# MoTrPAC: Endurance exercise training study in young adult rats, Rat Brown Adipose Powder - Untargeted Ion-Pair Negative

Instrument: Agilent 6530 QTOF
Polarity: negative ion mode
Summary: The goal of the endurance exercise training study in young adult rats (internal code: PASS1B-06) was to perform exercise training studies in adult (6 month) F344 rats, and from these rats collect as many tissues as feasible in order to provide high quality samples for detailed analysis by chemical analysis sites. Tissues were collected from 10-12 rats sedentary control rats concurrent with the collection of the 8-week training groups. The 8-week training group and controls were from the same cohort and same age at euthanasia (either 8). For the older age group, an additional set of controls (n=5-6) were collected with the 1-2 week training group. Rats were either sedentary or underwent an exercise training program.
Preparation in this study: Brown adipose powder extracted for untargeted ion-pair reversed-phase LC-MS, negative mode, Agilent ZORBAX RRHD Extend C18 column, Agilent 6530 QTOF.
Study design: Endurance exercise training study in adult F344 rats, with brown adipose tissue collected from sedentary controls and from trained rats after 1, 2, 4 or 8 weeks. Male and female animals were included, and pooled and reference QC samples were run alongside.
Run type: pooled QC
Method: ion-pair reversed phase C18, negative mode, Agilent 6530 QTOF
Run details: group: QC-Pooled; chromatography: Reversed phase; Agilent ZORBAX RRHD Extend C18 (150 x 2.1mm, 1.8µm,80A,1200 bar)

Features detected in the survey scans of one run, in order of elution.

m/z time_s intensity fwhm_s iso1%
548.086 569 5.7e3 6 20
174.041 569 4.7e3 6 -
773.075 569 3.9e3 5 -
393.039 569 2.7e3 6 -
333.007 569 2.2e3 5 -
736.101 570 3.4e3 6 -
370.039 571 5.3e3 6 -
698.122 571 4.2e3 8 31
645.097 571 2.3e3 7 -
254.991 572 4.0e3 6 -
668.113 573 7.6e3 8 45
957.164 573 3.8e3 6 41
324.051 573 3.8e3 5 -
673.053 573 2.9e3 7 26
686.122 573 2.3e3 7 -
467.091 574 1.0e4 6 -
217.003 574 3.7e3 14 -
504.998 574 3.2e3 6 -
286.034 574 2.8e3 6 -
489.036 574 2.5e3 7 -
489.069 574 2.5e3 5 -
356.025 574 2.3e3 9 -
146.966 575 1.1e4 13 -
468.094 575 9.1e3 6 31
746.087 575 7.1e3 6 -
600.086 575 6.0e3 7 31
275.002 575 3.6e3 5 -
693.107 575 2.3e3 4 -
219.978 575 2.3e3 9 -
666.141 576 6.8e3 7 40
728.133 576 6.2e3 8 34
402.011 576 5.8e3 6 27
632.102 576 3.7e3 7 -
283.024 576 2.6e3 5 -
766.058 577 3.2e3 5 -
749.189 577 3.1e3 6 31
306.076 577 3.0e3 4 -
405.151 577 2.6e3 5 -
314.019 577 2.2e3 5 -
396.054 578 9.9e3 6 27
453.004 578 7.6e3 6 -
324.978 578 6.9e3 5 -
897.163 578 4.1e3 12 35
536.210 578 3.1e3 5 -
574.059 578 2.9e3 11 -
418.035 578 2.4e3 8 -
488.210 578 2.4e3 5 -
862.068 579 6.5e3 4 -
432.147 579 5.9e3 6 -
889.079 579 5.4e3 5 31
911.064 579 4.1e3 5 -
884.052 579 4.0e3 4 -
870.127 579 3.4e3 5 40
382.100 579 3.2e3 6 -
606.999 579 2.9e3 4 -
253.012 579 2.9e3 6 -
1166.125 579 2.9e3 5 -
670.052 579 2.4e3 5 35
643.041 580 7.7e3 6 28
580.046 580 6.3e3 6 -
1144.144 580 3.7e3 4 -
814.183 580 2.6e3 6 -
1117.136 580 2.4e3 7 51
692.036 580 2.2e3 6 -
718.089 581 1.1e4 6 33
682.127 581 4.9e3 11 35
687.049 581 4.1e3 6 32
720.105 581 3.8e3 9 -
746.021 581 3.4e3 4 -
526.994 582 6.4e3 5 -
1001.089 582 6.3e3 4 -
590.090 582 4.5e3 7 17
1139.127 582 3.8e3 5 52
1023.075 582 3.2e3 5 -
1161.107 582 3.0e3 5 -
724.079 582 2.2e3 4 -
885.041 583 8.3e3 4 29
322.000 583 5.9e3 6 -
907.025 583 4.6e3 4 -
463.999 583 4.3e3 6 -
908.122 583 4.0e3 6 42
902.104 583 3.9e3 6 39
700.079 583 2.4e3 5 -
868.002 583 2.2e3 6 -
846.020 584 7.6e3 5 -
166.975 584 4.5e3 5 -
487.972 584 4.2e3 5 -
352.969 584 2.7e3 4 -
424.977 584 2.5e3 6 -
806.996 584 2.5e3 5 -
184.986 585 9.4e3 5 -
659.111 585 5.8e3 11 31
660.999 585 5.0e3 5 -
588.077 585 4.4e3 8 -
411.997 585 4.2e3 4 -
370.980 585 3.7e3 4 -
621.977 585 3.3e3 3 -
306.049 585 3.0e3 4 -
280.160 585 2.3e3 21 -
96.970 585 2.3e3 5 -
599.995 586 1.0e4 4 18
535.988 586 4.3e3 5 -
633.956 586 4.1e3 5 -
1158.046 586 3.7e3 3 -
588.172 586 3.5e3 4 -
1185.089 586 2.7e3 4 56
827.045 586 2.7e3 4 -
857.997 586 2.5e3 4 -
161.914 586 2.4e3 4 -
78.960 586 2.3e3 8 -
808.140 586 2.2e3 8 51
79.958 587 6.3e3 5 -
961.050 587 5.4e3 3 41
928.064 587 5.1e3 4 -
351.975 587 4.7e3 4 -
1136.066 587 3.3e3 4 -
764.051 587 3.2e3 7 -
369.276 587 2.8e3 8 -
627.085 587 2.2e3 8 35
620.021 588 1.0e4 6 25
1037.035 588 8.0e3 4 44
293.960 588 7.3e3 4 -
315.942 588 6.1e3 5 -
862.019 588 4.7e3 5 26
59.014 588 4.3e3 29 -
1156.984 588 3.3e3 3 -
500.963 588 2.8e3 5 -
959.985 589 8.2e3 5 34
539.985 589 4.2e3 6 23
435.890 589 2.9e3 5 -
1059.952 589 2.2e3 5 -
1057.953 590 8.8e3 5 -
336.859 590 4.3e3 4 -
456.808 590 2.7e3 4 -
1177.901 590 2.6e3 4 -
670.047 590 2.2e3 7 -
216.909 591 5.6e3 5 -
341.048 591 5.0e3 5 -
458.938 592 4.6e3 5 -
556.906 592 3.8e3 4 -
1180.031 592 2.4e3 7 -
194.927 593 8.4e3 5 -
664.117 593 8.0e3 6 30
436.956 593 7.1e3 5 -
678.984 593 5.4e3 5 -
461.048 593 4.0e3 6 -
643.940 593 3.0e3 3 -
545.971 594 9.8e3 4 -
951.019 594 6.6e3 4 33
885.968 594 5.6e3 4 -
1127.996 594 4.5e3 3 -
345.009 594 3.6e3 7 -
360.970 594 3.5e3 5 -
1169.096 594 3.0e3 6 42
370.969 594 2.7e3 5 -
809.983 594 2.7e3 6 -
1106.014 594 2.5e3 5 -
700.966 594 2.4e3 4 -
623.021 594 2.3e3 5 -
772.038 595 9.7e3 4 -
973.001 595 9.0e3 6 30
700.033 595 6.7e3 5 21
1105.126 595 3.7e3 6 51
869.055 595 3.5e3 8 -
540.053 595 3.4e3 9 -
717.024 595 3.3e3 6 -
994.982 595 3.2e3 5 34
394.002 595 2.9e3 5 -
787.112 595 2.6e3 5 -
905.964 596 4.9e3 6 34
891.005 596 4.6e3 7 34
538.001 596 4.1e3 7 40
777.082 596 4.0e3 5 -
535.054 596 3.5e3 5 -
440.040 596 3.5e3 6 -
1021.090 596 3.4e3 7 41
525.947 596 3.1e3 6 -
890.052 596 2.8e3 7 -
867.072 596 2.4e3 6 -
612.014 596 2.4e3 7 -
689.010 597 3.6e3 5 -
530.007 597 3.4e3 8 25
796.031 597 3.3e3 6 -
468.032 597 3.1e3 7 -
526.965 597 3.0e3 10 -
261.980 597 2.6e3 4 -
886.099 598 7.2e3 6 43
532.982 598 6.3e3 10 17
901.815 598 5.9e3 8 29
918.996 598 3.3e3 7 27
983.175 598 2.4e3 7 41
813.076 599 8.6e3 6 -
814.077 599 7.6e3 6 36
665.069 599 5.5e3 7 32
522.065 599 4.0e3 5 -
553.902 599 3.3e3 6 -
802.015 599 3.0e3 6 37
791.099 599 2.3e3 6 -
640.031 600 1.1e4 5 21
353.005 600 8.7e3 6 -
662.011 600 3.8e3 5 26
470.102 600 3.3e3 11 27
673.969 600 3.1e3 7 -
670.960 600 2.8e3 6 -
655.996 600 2.2e3 4 -
405.029 601 7.7e3 5 16
459.121 601 5.5e3 6 19
405.071 601 5.2e3 5 -
435.958 601 3.6e3 5 24
213.002 601 2.4e3 6 -
275.997 602 3.4e3 8 -
197.040 602 2.4e3 6 -
603.964 603 2.2e3 10 35
1089.186 604 5.8e3 6 38
840.100 604 3.1e3 5 29
1111.168 604 2.5e3 7 -
805.144 604 2.5e3 6 71
558.065 605 3.0e3 15 -
706.121 605 2.6e3 7 27
916.212 606 2.9e3 6 44
493.106 607 4.2e3 6 -
782.063 608 1.0e4 6 35
611.144 608 5.6e3 31 -
804.043 608 2.4e3 7 34
124.984 611 4.5e3 24 -
360.971 611 2.9e3 7 -
338.989 612 1.0e4 5 -
942.248 612 9.4e3 7 39
455.098 612 8.7e3 5 22
790.073 612 3.7e3 7 -
799.022 612 3.3e3 8 27
964.233 612 2.2e3 5 64
346.055 613 4.8e3 31 -
644.147 613 4.8e3 7 42
473.031 614 8.7e3 7 18
326.193 614 3.7e3 24 -
467.182 614 2.9e3 6 -
890.185 614 2.9e3 6 45
495.013 615 2.5e3 7 -
448.004 616 1.0e4 6 13
772.160 616 3.6e3 7 41
437.048 616 2.8e3 6 -
875.036 616 2.5e3 7 36
617.959 616 2.3e3 8 -
427.025 617 1.0e4 7 -
853.058 617 5.8e3 5 30
1009.147 617 3.6e3 5 31
1031.130 617 2.9e3 7 -
798.173 617 2.4e3 6 -
604.100 618 8.9e3 6 26
422.087 618 5.3e3 6 26
825.094 619 3.4e3 11 37
316.921 619 2.3e3 22 -
778.082 620 6.3e3 7 29
564.039 620 6.0e3 6 22
729.171 620 5.1e3 6 30
521.000 620 3.4e3 7 -
722.098 622 5.5e3 6 -
698.101 622 2.7e3 7 -
217.003 622 2.7e3 26 -
443.251 622 2.2e3 7 -
345.134 623 7.3e3 6 -
721.095 623 5.7e3 7 -
711.104 623 4.2e3 11 62
723.105 623 4.2e3 5 -
669.149 623 3.6e3 8 35
875.147 623 3.0e3 7 41
947.154 623 2.7e3 6 47
141.017 623 2.2e3 24 -
689.122 624 1.0e4 6 28
661.122 624 3.7e3 7 -
801.108 624 3.3e3 8 -
724.108 624 3.3e3 7 50
289.067 624 2.9e3 6 -
285.073 625 1.0e4 5 14
325.065 625 6.6e3 5 20
776.154 625 3.4e3 6 28
388.061 625 3.1e3 5 -
410.043 625 2.6e3 5 -
403.007 625 2.4e3 7 -
653.154 626 1.1e4 5 32
788.097 626 6.4e3 5 38
885.116 626 3.9e3 9 40
540.055 626 3.1e3 12 -
792.110 626 2.7e3 5 65
481.978 626 2.2e3 25 -
521.983 627 8.7e3 40 -
790.169 627 3.8e3 8 39
457.032 628 2.2e3 5 -
710.097 629 6.8e3 6 -
1031.166 629 4.1e3 11 -
601.077 629 2.2e3 8 67
918.100 629 2.2e3 9 49
709.094 630 7.7e3 7 -
1009.110 630 3.6e3 8 39
325.035 630 2.4e3 6 -
872.102 630 2.3e3 11 -
462.067 631 8.9e3 6 19
928.143 631 5.6e3 6 -
731.079 631 2.8e3 7 -
1111.116 632 3.9e3 7 60
484.049 632 3.5e3 6 27
922.133 632 3.0e3 8 48
853.091 632 3.0e3 7 -
658.081 632 2.3e3 5 -
950.124 632 2.3e3 7 59
798.235 633 3.7e3 3 -
212.002 633 2.6e3 4 -
600.068 633 2.6e3 7 -
509.139 633 2.4e3 5 40
1133.096 633 2.2e3 7 44
427.137 634 1.1e4 6 18
804.040 634 8.9e3 6 37
803.111 634 8.2e3 8 -
528.053 634 7.3e3 6 -
713.258 634 5.3e3 5 53
515.088 634 5.1e3 6 -
826.021 634 4.3e3 5 -
732.077 634 2.9e3 11 -
861.117 634 2.7e3 6 -
800.084 634 2.6e3 11 -
874.111 634 2.4e3 9 -
825.097 635 3.6e3 6 -
854.125 635 2.9e3 8 -
443.124 636 8.9e3 6 20
610.113 636 7.9e3 7 -
357.007 636 4.7e3 5 -
543.022 636 2.7e3 6 -
876.114 636 2.4e3 8 53
410.145 637 9.1e3 4 -
612.947 637 6.2e3 12 -
903.114 637 3.9e3 7 48
738.117 637 2.4e3 7 -
632.095 637 2.3e3 6 -
634.930 637 2.2e3 12 -
864.090 638 6.0e3 6 33
347.149 638 5.4e3 5 29
657.096 638 3.7e3 7 -
556.059 638 3.4e3 6 -
653.113 639 8.1e3 7 34
622.991 639 4.4e3 5 -
712.067 639 3.6e3 7 -
685.986 639 3.0e3 5 39
841.092 639 2.9e3 6 -
707.969 639 2.5e3 5 -
1181.039 639 2.3e3 4 -
681.063 639 2.3e3 5 -
1129.989 639 2.2e3 5 -
933.983 640 9.9e3 7 33
707.075 640 5.5e3 6 41
826.078 640 5.3e3 7 35
822.106 640 4.6e3 7 -
782.131 640 3.7e3 5 -
858.103 640 3.6e3 6 45
1108.005 640 2.6e3 5 -
709.059 641 8.6e3 5 -
836.122 641 7.8e3 7 36
909.098 641 7.3e3 7 35
823.084 641 3.7e3 3 49
786.063 641 3.1e3 6 54
651.053 641 2.7e3 7 -
810.058 641 2.7e3 7 -
686.142 641 2.5e3 6 -
731.042 641 2.4e3 6 -
1013.191 644 1.1e4 6 43
495.101 644 6.4e3 6 50
976.087 644 3.2e3 8 41
497.064 644 2.4e3 5 -
771.072 644 2.3e3 6 -
891.109 645 9.8e3 7 39
982.072 645 5.5e3 7 -
591.031 645 5.0e3 7 -
885.092 645 2.5e3 7 49
620.020 646 6.5e3 7 -
660.013 647 8.3e3 6 19
776.076 647 2.9e3 9 35
241.073 647 2.4e3 4 -
633.097 647 2.2e3 4 -
665.042 648 6.7e3 6 26
514.039 648 4.3e3 7 -
750.082 649 3.8e3 7 -
504.944 649 3.4e3 23 -
213.964 650 4.5e3 6 -
917.062 650 2.4e3 6 37
162.982 650 2.2e3 4 -
484.027 651 3.6e3 6 -
417.120 651 3.1e3 6 -
533.026 651 2.8e3 7 -
480.114 651 2.6e3 5 -
146.966 652 3.6e3 8 -
719.908 652 2.2e3 7 -
634.931 653 4.5e3 7 -
755.076 653 3.6e3 6 -
881.945 654 3.1e3 7 -
758.064 654 2.2e3 11 -
859.965 655 6.4e3 9 19
628.913 655 3.9e3 15 -
549.952 655 3.3e3 17 -
1094.895 655 2.3e3 5 -
1058.950 655 2.3e3 11 -
